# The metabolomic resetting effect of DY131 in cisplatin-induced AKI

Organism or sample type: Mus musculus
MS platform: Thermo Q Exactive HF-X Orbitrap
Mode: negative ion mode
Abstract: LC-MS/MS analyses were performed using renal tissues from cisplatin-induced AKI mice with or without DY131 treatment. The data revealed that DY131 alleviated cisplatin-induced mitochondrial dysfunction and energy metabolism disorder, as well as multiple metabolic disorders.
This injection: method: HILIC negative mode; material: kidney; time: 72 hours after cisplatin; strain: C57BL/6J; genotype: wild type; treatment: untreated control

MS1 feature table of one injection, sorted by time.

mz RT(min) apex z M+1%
279.232 5.22 1.3e5 - -
122.023 5.22 9.5e4 - -
197.092 5.22 7.8e4 - -
191.019 5.22 7.4e4 - -
368.108 5.22 7.3e4 - -
324.093 5.22 3.9e4 - -
173.081 5.22 3.1e4 - -
245.993 5.22 3.1e4 - -
188.055 5.22 2.7e4 - -
258.109 5.22 2.2e4 - -
152.995 5.23 1.1e5 - -
78.958 5.23 1.1e5 - -
110.024 5.27 8.1e4 - -
109.039 5.27 6.3e4 - -
876.093 5.28 1.3e5 - -
129.055 5.28 1.1e5 - -
281.996 5.30 1.9e5 - -
111.946 5.30 1.8e5 - -
106.980 5.30 1.8e5 - -
80.964 5.30 1.1e5 - -
359.050 5.33 1.1e5 - -
144.029 5.33 8.7e4 - -
411.983 5.34 1.8e5 - -
120.037 5.34 1.5e5 - -
364.091 5.34 5.2e4 - -
366.108 5.36 1.6e5 - -
260.023 5.36 1.2e5 - -
189.087 5.36 1.2e5 - -
122.975 5.36 1.0e5 - -
202.025 5.36 4.1e4 - -
275.032 5.37 1.7e5 - -
279.060 5.37 1.5e5 - -
166.050 5.37 6.8e4 - -
131.034 5.39 1.7e5 - -
286.023 5.39 1.1e5 - -
218.006 5.39 1.0e5 - -
204.087 5.39 9.1e4 - -
210.037 5.39 8.9e4 - -
400.077 5.39 5.0e4 - -
197.092 5.39 4.9e4 - -
163.024 5.39 3.7e4 - -
71.013 5.40 2.1e5 - -
105.018 5.40 1.8e5 - -
95.013 5.40 1.2e5 - -
96.968 5.40 1.1e5 - -
99.007 5.40 9.1e4 - -
191.019 5.40 7.4e4 - -
269.088 5.40 6.5e4 - -
377.099 5.40 4.4e4 - -
83.013 5.40 3.7e4 - -
158.909 5.40 3.0e4 - -
387.166 5.40 3.0e4 - -
196.001 5.42 2.4e5 - -
125.899 5.42 8.9e4 - -
360.130 5.43 1.8e5 - -
261.028 5.43 9.0e4 - -
338.055 5.43 5.4e4 - -
262.069 5.43 4.7e4 - -
208.984 5.45 5.9e4 - -
288.061 5.45 5.4e4 - -
190.036 5.45 4.3e4 - -
229.082 5.45 2.9e4 - -
93.033 5.45 2.8e4 - -
117.018 5.46 2.3e5 - -
94.029 5.46 9.5e4 - -
132.029 5.46 7.6e4 - -
301.056 5.46 7.1e4 - -
167.012 5.46 6.2e4 - -
302.072 5.46 5.5e4 - -
177.039 5.46 3.4e4 - -
259.012 5.46 3.3e4 - -
100.003 5.46 3.3e4 - -
185.081 5.46 2.3e4 - -
293.175 5.46 2.2e4 - -
233.154 5.46 2.1e4 - -
150.041 5.48 1.9e5 - -
184.957 5.48 1.8e5 - -
315.080 5.48 8.0e4 - -
359.051 5.48 5.5e4 - -
94.979 5.48 5.3e4 - -
192.033 5.48 4.9e4 - -
159.029 5.48 4.4e4 - -
173.081 5.48 3.2e4 - -
140.034 5.48 2.7e4 - -
132.867 5.48 2.3e4 - -
282.251 5.48 1.9e4 - -
146.965 5.49 2.1e5 - -
199.968 5.49 1.2e5 - -
174.991 5.49 6.8e4 - -
336.024 5.49 3.5e4 - -
223.996 5.49 3.4e4 - -
254.015 5.49 2.3e4 - -
241.216 5.49 1.8e4 - -
287.052 5.51 6.3e4 - -
332.040 5.51 1.8e4 - -
85.003 5.54 8.5e4 - -
74.024 5.54 2.4e4 - -
139.050 5.56 1.0e5 - -
178.050 5.56 6.7e4 - -
202.938 5.59 1.9e5 - -
